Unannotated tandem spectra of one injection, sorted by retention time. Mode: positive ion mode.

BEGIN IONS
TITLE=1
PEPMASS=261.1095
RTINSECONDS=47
161.075 125
189.081 106
189.104 394
190.101 102
216.156 137
228.151 102
237.016 131
243.137 108
245.100 121
261.106 999
END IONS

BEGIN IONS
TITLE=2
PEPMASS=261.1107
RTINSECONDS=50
157.060 27
189.100 229
190.110 34
206.119 28
233.025 34
233.079 28
235.072 28
243.220 40
245.092 24
261.109 999
END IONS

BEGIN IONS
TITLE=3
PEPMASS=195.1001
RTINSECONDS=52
89.062 112
110.109 50
113.057 80
134.038 75
151.100 44
169.091 45
177.122 111
195.099 999
END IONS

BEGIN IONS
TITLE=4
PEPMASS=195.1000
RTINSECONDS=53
87.030 67
89.064 49
109.102 51
115.006 67
171.974 55
172.983 36
177.111 55
179.094 61
193.113 34
195.099 999
END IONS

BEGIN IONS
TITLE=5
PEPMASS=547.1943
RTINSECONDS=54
162.977 41
233.026 55
233.079 329
337.034 84
337.106 999
338.087 115
338.114 113
339.014 45
339.112 56
365.137 42
END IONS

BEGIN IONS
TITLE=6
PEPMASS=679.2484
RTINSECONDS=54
336.985 40
337.101 562
338.115 147
365.134 999
366.140 182
367.146 70
END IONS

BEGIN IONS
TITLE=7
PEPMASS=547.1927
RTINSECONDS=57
233.074 178
337.006 45
337.099 999
338.056 70
338.101 232
END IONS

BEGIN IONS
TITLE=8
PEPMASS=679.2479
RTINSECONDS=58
243.103 90
337.104 496
338.087 76
338.121 95
365.136 999
366.139 336
367.142 69
END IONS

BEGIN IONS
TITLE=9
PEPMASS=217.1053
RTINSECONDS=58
105.029 54
154.922 96
177.038 97
178.997 74
181.049 81
189.040 64
199.096 65
209.078 86
215.019 57
217.106 999
END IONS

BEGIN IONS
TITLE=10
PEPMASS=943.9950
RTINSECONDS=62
203.066 103
236.922 70
281.131 155
337.105 81
511.491 83
530.142 97
565.953 105
584.896 81
796.289 77
943.990 999
END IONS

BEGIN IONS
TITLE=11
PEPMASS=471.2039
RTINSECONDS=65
217.084 88
233.083 203
261.106 449
262.102 102
262.124 146
333.250 151
335.084 100
337.104 999
338.100 288
429.156 104
END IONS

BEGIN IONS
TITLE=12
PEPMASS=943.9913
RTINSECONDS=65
379.970 74
403.128 137
424.072 98
464.836 118
477.166 130
701.498 132
768.789 79
769.877 149
941.448 79
943.995 999
END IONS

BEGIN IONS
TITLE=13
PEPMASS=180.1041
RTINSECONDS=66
79.054 121
83.041 158
105.030 115
105.071 999
106.074 145
109.100 121
134.095 88
139.070 48
163.082 94
165.117 115
END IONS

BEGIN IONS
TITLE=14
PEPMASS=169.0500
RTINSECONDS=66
105.036 52
145.043 234
169.046 999
END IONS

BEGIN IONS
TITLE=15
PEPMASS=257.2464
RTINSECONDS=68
163.034 260
163.075 290
201.167 206
205.047 197
213.102 193
235.050 193
235.101 273
239.128 210
240.132 218
257.248 999
END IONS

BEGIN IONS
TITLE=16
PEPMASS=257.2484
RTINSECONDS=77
113.103 210
174.153 210
200.198 187
217.053 206
231.046 198
235.104 240
239.131 175
239.193 195
247.088 195
257.247 999
END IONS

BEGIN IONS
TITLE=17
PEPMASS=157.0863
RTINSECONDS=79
113.969 95
120.090 164
125.003 151
139.046 103
157.088 999
END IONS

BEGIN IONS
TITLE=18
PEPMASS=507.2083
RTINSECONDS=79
149.067 171
183.063 143
193.122 103
226.954 86
262.113 150
334.253 107
336.999 105
337.105 999
340.127 88
493.108 100
END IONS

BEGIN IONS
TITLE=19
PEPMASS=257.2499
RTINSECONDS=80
97.053 175
107.086 135
125.087 127
138.992 141
164.077 144
220.222 138
237.054 231
240.166 133
249.067 130
257.246 999
END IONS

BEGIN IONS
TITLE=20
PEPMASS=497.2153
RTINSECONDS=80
149.041 55
219.121 53
229.088 57
261.101 72
261.116 69
287.159 53
322.168 66
337.107 999
338.110 159
365.131 107
END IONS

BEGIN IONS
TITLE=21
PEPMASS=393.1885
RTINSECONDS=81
153.912 138
183.106 160
233.000 92
233.036 104
233.081 999
234.076 329
236.068 115
247.078 106
295.085 94
361.268 100
END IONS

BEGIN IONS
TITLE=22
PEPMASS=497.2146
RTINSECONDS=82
183.087 66
210.976 64
233.077 113
257.020 57
261.116 169
337.018 50
337.105 999
338.111 207
339.118 77
365.139 203
END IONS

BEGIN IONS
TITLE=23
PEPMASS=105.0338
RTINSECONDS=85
105.017 183
105.033 999
105.059 215
105.072 135
END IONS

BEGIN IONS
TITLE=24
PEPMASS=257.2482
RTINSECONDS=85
111.053 242
163.076 560
164.055 282
216.024 278
221.085 287
223.098 345
239.146 273
240.131 237
249.042 327
257.247 999
END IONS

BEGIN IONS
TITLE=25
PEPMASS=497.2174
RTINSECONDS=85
215.033 40
257.135 43
261.102 141
337.103 999
338.071 83
338.103 147
END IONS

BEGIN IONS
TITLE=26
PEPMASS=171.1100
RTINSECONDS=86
111.025 234
126.075 214
126.103 45
128.987 82
150.010 53
154.089 999
159.022 222
171.106 859
END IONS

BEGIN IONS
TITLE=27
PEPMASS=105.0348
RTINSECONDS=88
105.031 999
105.069 134
END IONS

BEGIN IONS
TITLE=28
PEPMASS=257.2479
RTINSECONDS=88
101.051 187
105.039 284
117.087 190
143.113 200
187.017 210
200.128 174
235.089 190
238.216 184
239.162 245
257.248 999
END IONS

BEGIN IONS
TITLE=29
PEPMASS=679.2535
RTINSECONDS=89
149.065 46
150.979 42
337.106 683
338.073 56
339.104 40
345.202 47
365.138 999
366.098 77
366.134 237
367.143 120
END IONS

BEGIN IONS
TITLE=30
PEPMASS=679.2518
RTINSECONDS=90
337.105 669
338.106 47
365.081 185
365.134 999
366.136 310
367.140 74
367.191 45
418.901 44
END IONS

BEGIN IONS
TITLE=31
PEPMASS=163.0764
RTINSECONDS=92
98.976 87
105.013 153
105.034 126
117.072 95
163.079 999
END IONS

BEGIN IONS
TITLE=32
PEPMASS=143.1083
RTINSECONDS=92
97.105 221
107.082 358
125.081 292
143.109 999
END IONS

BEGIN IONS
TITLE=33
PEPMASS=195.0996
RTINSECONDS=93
132.864 77
167.883 45
195.098 999
END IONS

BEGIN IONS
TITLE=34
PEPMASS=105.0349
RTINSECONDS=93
105.039 999
105.071 375
105.201 68
END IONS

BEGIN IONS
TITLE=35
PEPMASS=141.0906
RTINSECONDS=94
81.063 643
95.085 999
97.068 671
114.101 985
123.071 725
126.934 533
131.976 753
END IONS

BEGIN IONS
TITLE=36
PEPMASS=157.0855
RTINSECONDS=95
97.062 938
98.057 848
111.078 303
125.001 999
139.081 938
139.108 832
END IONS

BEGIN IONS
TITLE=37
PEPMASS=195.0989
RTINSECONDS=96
137.046 68
154.047 59
177.145 64
195.099 999
END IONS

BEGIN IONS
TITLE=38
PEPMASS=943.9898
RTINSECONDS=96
151.036 546
337.106 805
341.157 453
424.463 555
518.427 703
624.023 462
685.275 481
691.963 518
811.160 999
881.972 379
END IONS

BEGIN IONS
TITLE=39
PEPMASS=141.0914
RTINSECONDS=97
95.052 61
97.065 381
99.009 233
113.095 213
124.069 164
141.094 999
END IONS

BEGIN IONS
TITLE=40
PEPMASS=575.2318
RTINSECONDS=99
229.940 97
261.061 112
261.110 494
262.120 108
337.102 900
338.091 112
365.072 113
365.134 999
366.125 177
367.072 95
END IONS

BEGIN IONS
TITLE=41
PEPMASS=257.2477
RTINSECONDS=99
117.089 123
164.086 137
166.091 203
223.145 130
229.047 273
239.118 186
240.131 231
241.206 158
247.094 165
257.244 999
END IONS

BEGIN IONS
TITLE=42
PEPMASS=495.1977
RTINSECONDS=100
212.226 67
215.043 67
225.021 85
298.935 72
302.986 117
312.074 86
327.232 67
337.102 999
338.112 277
339.100 126
END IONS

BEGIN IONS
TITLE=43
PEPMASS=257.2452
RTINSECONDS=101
100.078 377
111.085 333
150.072 304
159.134 299
163.078 656
215.058 333
233.051 269
237.846 245
247.078 524
257.248 999
END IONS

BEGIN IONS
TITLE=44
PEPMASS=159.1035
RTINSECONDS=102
99.056 816
102.099 759
134.009 914
141.092 999
142.108 366
END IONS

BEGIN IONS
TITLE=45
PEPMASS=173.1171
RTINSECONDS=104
84.962 515
95.046 478
95.091 382
100.989 345
109.090 279
137.057 367
150.012 294
154.127 412
155.109 999
161.042 559
END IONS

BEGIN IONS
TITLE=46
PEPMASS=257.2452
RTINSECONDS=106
163.072 548
177.120 189
198.087 186
233.046 239
233.062 189
238.226 242
239.138 999
247.080 269
252.052 193
257.243 817
END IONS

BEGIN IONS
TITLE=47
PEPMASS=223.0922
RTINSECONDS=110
158.067 58
164.066 52
200.977 91
207.051 123
223.090 999
END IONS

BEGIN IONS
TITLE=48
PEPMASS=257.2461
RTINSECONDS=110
89.057 999
97.100 648
149.118 581
153.093 783
197.110 607
239.000 635
239.121 891
239.145 675
239.186 783
240.155 689
END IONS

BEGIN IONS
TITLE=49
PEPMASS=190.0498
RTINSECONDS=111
155.059 112
162.028 84
162.053 125
163.956 67
167.985 70
172.037 88
172.102 74
173.074 203
173.110 118
190.047 999
END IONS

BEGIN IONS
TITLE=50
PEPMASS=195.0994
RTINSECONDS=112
177.085 119
179.080 113
179.114 92
182.053 78
195.103 999
END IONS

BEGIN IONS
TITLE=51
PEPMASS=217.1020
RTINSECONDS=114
101.056 170
123.078 115
144.057 118
158.146 106
164.081 141
183.100 999
201.925 54
217.104 266
END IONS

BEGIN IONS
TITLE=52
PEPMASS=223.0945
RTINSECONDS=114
121.069 86
161.062 78
206.061 88
223.098 999
END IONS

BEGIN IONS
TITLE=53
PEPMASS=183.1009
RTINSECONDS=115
97.068 423
103.056 666
141.936 315
155.097 531
158.905 333
159.974 999
165.050 459
165.077 891
165.088 873
167.073 387
END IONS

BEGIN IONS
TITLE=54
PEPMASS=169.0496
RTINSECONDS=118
95.089 154
109.072 148
123.079 109
125.996 168
126.036 227
135.080 193
141.055 207
143.975 131
151.083 246
169.047 999
END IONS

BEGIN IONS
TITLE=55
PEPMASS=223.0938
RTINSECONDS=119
109.050 45
151.152 22
157.969 26
176.075 32
182.993 34
183.027 36
189.088 27
207.099 30
215.032 37
223.091 999
END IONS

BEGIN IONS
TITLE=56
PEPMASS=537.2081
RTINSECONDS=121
337.053 140
337.106 999
338.105 134
END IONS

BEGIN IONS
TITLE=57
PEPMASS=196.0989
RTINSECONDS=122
95.045 720
95.086 999
117.072 764
155.105 690
165.014 720
179.108 705
194.112 690
196.098 999
END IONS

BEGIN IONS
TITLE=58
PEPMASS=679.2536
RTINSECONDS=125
337.105 492
338.107 121
365.134 999
366.142 157
367.143 66
END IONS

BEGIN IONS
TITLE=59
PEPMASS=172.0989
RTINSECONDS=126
103.082 127
112.045 113
126.070 197
126.092 840
127.100 153
153.095 98
154.094 155
154.109 111
155.084 107
172.097 999
END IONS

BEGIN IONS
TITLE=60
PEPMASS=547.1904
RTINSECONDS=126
202.144 52
204.146 58
233.078 120
303.072 91
337.037 105
337.103 999
338.070 63
338.110 190
339.109 61
365.145 64
END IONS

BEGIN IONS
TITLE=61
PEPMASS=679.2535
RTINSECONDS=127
337.104 537
338.109 113
365.085 115
365.137 999
366.125 183
END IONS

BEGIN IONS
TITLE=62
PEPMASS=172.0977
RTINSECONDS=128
93.034 77
107.090 72
109.105 191
125.088 79
126.096 377
127.082 66
154.087 142
155.113 103
167.028 114
172.101 999
END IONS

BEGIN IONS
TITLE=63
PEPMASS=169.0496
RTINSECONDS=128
93.020 159
109.029 190
109.099 192
123.116 147
125.060 232
141.052 243
152.044 156
169.047 999
END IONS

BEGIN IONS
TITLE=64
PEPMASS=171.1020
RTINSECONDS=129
86.093 837
125.091 500
126.089 737
142.123 999
159.071 612
END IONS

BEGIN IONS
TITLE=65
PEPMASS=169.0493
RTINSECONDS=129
125.053 934
141.063 999
146.997 803
END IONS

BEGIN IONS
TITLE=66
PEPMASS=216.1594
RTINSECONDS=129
98.102 466
100.080 489
105.039 787
155.110 459
181.091 919
197.125 503
198.153 999
199.054 430
200.096 532
205.055 357
END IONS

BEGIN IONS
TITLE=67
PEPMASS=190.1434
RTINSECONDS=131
88.039 628
102.057 536
105.029 567
114.127 505
125.102 742
130.108 443
153.093 772
155.097 567
172.137 886
173.052 999
END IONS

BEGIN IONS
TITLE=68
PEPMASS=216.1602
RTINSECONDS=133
105.036 408
125.067 330
132.055 285
151.112 349
156.141 290
181.094 374
197.015 285
197.110 335
198.152 999
199.085 443
END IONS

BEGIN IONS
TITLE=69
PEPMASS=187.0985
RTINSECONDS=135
93.070 193
123.078 292
126.121 162
139.068 363
142.092 184
151.076 658
169.088 719
170.116 509
184.982 160
187.097 999
END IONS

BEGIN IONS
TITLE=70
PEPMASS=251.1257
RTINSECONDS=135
105.049 154
167.063 83
192.068 85
215.133 119
221.072 129
225.075 119
229.029 71
232.163 102
239.061 73
251.128 999
END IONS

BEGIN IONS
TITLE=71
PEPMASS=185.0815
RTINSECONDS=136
95.088 280
110.040 265
123.077 403
139.042 275
140.039 265
153.053 999
163.120 280
167.070 393
169.040 286
170.194 357
END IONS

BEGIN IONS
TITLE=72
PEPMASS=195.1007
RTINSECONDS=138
92.960 91
153.025 72
176.054 92
177.092 41
195.099 999
END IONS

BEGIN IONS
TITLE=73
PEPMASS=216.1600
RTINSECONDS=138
105.033 574
127.118 477
137.135 516
143.075 529
174.119 522
179.075 790
198.117 457
198.145 999
199.128 771
199.154 764
END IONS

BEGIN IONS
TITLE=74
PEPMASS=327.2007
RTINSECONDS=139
149.061 375
177.117 999
183.104 426
188.121 433
227.069 496
235.141 420
262.064 388
267.095 433
283.201 388
325.184 598
END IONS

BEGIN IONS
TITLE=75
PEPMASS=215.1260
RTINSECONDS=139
129.039 114
139.078 106
156.135 99
170.125 104
177.124 132
198.143 132
199.033 110
199.096 160
204.049 123
215.128 999
END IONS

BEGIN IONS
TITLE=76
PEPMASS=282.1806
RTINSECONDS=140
112.091 563
208.172 563
241.214 658
247.131 817
247.234 642
248.173 674
263.233 737
265.141 999
265.254 587
266.187 476
END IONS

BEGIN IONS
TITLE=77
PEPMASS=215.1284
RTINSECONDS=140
102.055 999
103.060 225
125.095 191
137.068 194
151.069 188
170.150 333
171.099 194
180.145 182
198.144 204
215.126 629
END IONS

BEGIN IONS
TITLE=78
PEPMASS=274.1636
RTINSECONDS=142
88.035 276
105.044 241
147.000 228
196.130 286
216.165 273
229.194 238
255.136 241
256.062 231
256.157 199
274.160 999
END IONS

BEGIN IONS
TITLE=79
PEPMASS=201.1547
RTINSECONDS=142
99.096 323
124.110 445
141.044 381
179.038 364
183.096 341
184.171 999
185.090 537
185.115 323
198.982 294
201.153 381
END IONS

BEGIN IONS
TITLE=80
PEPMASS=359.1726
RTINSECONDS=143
105.032 84
150.065 65
163.077 587
170.094 521
171.098 120
184.127 133
230.086 64
237.126 77
238.079 228
359.174 999
END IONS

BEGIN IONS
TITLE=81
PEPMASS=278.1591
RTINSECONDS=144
101.053 38
108.038 32
118.051 94
184.135 39
198.149 34
204.048 50
226.116 41
258.173 35
276.179 51
278.159 999
END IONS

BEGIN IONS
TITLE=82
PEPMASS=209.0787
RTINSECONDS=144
90.059 33
91.061 25
105.035 90
105.077 22
149.028 28
149.060 58
190.091 111
191.087 50
192.151 28
209.078 999
END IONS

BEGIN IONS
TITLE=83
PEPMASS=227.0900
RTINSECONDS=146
99.082 147
105.026 125
149.059 210
153.050 195
182.150 280
183.160 140
191.118 186
193.139 136
211.094 350
227.088 999
END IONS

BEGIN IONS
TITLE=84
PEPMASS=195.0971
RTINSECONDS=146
114.978 729
121.068 634
126.030 999
132.873 599
137.054 505
138.086 764
149.053 494
171.934 634
179.107 435
179.143 576
END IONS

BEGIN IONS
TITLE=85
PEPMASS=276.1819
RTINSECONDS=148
97.098 675
102.057 637
142.061 789
169.112 647
198.155 923
216.125 999
216.160 989
230.132 714
274.145 837
274.167 970
END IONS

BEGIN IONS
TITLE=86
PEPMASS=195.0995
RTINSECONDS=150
112.050 154
117.075 145
120.083 202
138.089 102
162.085 157
171.985 112
172.073 159
176.106 74
179.039 85
195.097 999
END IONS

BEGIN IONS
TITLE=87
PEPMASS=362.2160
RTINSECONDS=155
163.074 990
164.081 210
165.085 98
174.074 138
184.131 108
266.168 100
342.223 102
344.198 92
360.212 138
362.217 999
END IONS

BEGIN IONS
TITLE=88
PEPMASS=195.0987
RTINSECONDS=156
105.068 153
108.082 163
123.071 71
130.062 208
131.078 132
148.075 145
151.031 99
170.957 97
179.103 170
195.099 999
END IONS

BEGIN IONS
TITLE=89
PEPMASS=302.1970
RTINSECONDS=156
89.030 519
107.089 487
130.085 474
165.138 480
225.176 480
238.170 583
244.198 621
256.199 890
257.191 557
284.173 999
END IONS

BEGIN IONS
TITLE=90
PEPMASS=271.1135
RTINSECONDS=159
133.102 220
174.989 281
175.093 311
190.996 226
194.072 229
195.104 284
207.195 271
237.124 223
247.030 999
265.037 317
END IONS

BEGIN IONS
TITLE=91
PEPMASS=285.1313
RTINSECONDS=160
95.089 791
111.120 441
145.099 490
168.825 447
195.096 766
266.255 637
268.189 484
269.101 435
283.118 827
283.152 999
END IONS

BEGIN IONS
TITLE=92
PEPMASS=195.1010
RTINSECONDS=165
93.075 166
103.053 152
105.072 152
107.047 127
133.095 186
148.083 161
169.132 119
177.133 144
179.033 62
195.104 999
END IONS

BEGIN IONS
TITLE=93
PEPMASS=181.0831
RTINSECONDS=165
83.084 21
93.064 30
105.037 32
109.064 27
119.070 20
124.069 19
131.972 20
141.949 17
145.084 28
181.084 999
END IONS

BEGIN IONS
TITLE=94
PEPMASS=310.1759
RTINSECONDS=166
95.056 195
112.090 159
181.077 384
193.155 92
211.147 92
221.094 93
273.101 87
275.166 97
293.140 251
310.177 999
END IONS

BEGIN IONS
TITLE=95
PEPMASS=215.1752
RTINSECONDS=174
153.079 91
153.091 109
168.090 93
171.133 109
197.093 102
198.109 166
198.153 150
199.108 97
201.119 91
215.177 999
END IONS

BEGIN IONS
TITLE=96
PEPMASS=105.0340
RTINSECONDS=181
105.035 999
105.072 222
END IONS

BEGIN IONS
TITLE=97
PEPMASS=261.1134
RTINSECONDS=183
100.117 80
161.073 249
179.107 85
225.152 65
227.131 119
227.166 64
242.143 96
243.121 136
245.139 66
261.110 999
END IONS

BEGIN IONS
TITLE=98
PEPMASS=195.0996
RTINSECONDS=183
91.057 107
97.027 124
107.089 192
109.092 119
119.090 103
133.100 138
138.080 99
179.084 108
179.111 167
195.098 999
END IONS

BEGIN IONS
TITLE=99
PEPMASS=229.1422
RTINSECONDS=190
94.081 37
109.103 66
173.116 36
174.129 32
185.075 33
192.107 37
205.078 30
211.137 49
212.179 35
229.140 999
END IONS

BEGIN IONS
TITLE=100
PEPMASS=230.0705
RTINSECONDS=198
105.035 999
149.061 544
150.063 847
179.005 271
197.016 286
212.102 599
212.129 215
215.023 694
225.065 297
230.068 458
END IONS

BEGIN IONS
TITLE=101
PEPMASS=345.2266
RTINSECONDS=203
105.033 70
109.102 110
155.107 273
163.075 220
164.073 71
173.118 999
174.121 142
202.150 42
343.274 58
END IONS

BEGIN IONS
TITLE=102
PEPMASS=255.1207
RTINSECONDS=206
121.105 93
179.072 143
209.113 128
210.113 119
229.077 120
237.107 144
237.152 140
238.140 95
239.157 88
255.119 999
END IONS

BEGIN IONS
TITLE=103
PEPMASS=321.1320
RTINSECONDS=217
99.086 245
132.092 268
164.109 403
187.043 253
202.101 362
287.164 320
302.142 268
304.170 354
319.140 305
321.132 999
END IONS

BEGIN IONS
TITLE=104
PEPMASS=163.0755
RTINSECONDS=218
105.035 615
128.029 149
163.077 999
END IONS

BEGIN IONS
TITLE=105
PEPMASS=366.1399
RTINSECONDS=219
211.180 104
215.081 142
216.090 135
251.182 97
252.159 104
293.087 160
349.202 115
364.168 126
364.253 463
366.136 999
END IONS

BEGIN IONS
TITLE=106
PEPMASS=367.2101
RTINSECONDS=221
365.135 999
365.194 131
367.212 302
END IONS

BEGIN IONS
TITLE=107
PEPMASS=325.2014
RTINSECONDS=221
99.082 522
184.123 689
207.131 580
225.151 557
267.268 522
289.188 999
291.180 522
306.223 482
307.181 637
323.187 832
END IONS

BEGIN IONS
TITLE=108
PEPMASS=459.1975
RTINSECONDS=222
132.109 81
173.130 143
233.044 125
233.081 999
234.077 180
245.092 94
249.111 954
250.104 118
261.059 78
311.232 85
END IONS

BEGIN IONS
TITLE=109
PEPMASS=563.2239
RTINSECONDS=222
249.082 47
249.109 135
251.118 49
337.032 93
337.104 999
337.203 49
338.105 220
339.122 53
365.139 133
561.362 55
END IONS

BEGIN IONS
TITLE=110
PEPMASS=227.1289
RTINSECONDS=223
97.034 143
111.046 150
123.072 188
135.119 169
136.124 160
149.059 193
163.121 193
210.164 143
211.096 244
227.131 999
END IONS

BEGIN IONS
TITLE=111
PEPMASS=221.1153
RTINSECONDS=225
109.021 34
138.090 45
148.121 46
167.067 20
168.105 53
185.154 31
199.923 25
204.155 38
215.061 27
221.114 999
END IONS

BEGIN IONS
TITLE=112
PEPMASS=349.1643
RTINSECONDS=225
91.035 56
149.056 92
163.109 59
179.123 62
273.181 57
329.219 85
331.181 66
347.171 145
347.261 83
349.167 999
END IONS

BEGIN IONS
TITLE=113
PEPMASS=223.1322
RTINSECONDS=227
95.033 262
95.083 241
99.052 296
109.104 275
119.075 266
138.085 237
183.146 216
189.030 208
207.133 254
223.129 999
END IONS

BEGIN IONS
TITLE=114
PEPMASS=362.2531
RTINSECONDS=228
109.103 137
163.074 497
172.134 196
173.118 467
196.130 168
214.144 165
244.147 279
360.217 210
360.248 377
362.254 999
END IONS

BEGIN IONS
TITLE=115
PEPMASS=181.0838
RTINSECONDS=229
96.990 103
99.034 103
105.072 98
123.047 116
145.100 101
147.119 94
153.092 110
157.007 118
163.077 293
181.083 999
END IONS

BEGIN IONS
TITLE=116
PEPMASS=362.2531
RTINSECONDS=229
99.079 157
155.109 155
163.078 299
172.135 282
173.117 632
196.136 310
214.141 177
244.156 365
360.269 181
362.253 999
END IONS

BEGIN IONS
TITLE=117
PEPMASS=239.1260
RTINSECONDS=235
86.058 30
105.038 56
151.148 27
163.076 154
179.114 26
211.068 32
215.018 37
221.181 27
221.206 31
239.125 999
END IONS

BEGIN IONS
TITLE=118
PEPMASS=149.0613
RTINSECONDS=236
93.071 35
105.004 86
105.035 206
149.061 999
END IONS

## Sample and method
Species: Homo sapiens
Mass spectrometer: maXis
Material: skin swab
Method: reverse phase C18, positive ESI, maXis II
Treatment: decomposition of donor body outdoors
Extract: 80% methanol
Clinical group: deceased
Project: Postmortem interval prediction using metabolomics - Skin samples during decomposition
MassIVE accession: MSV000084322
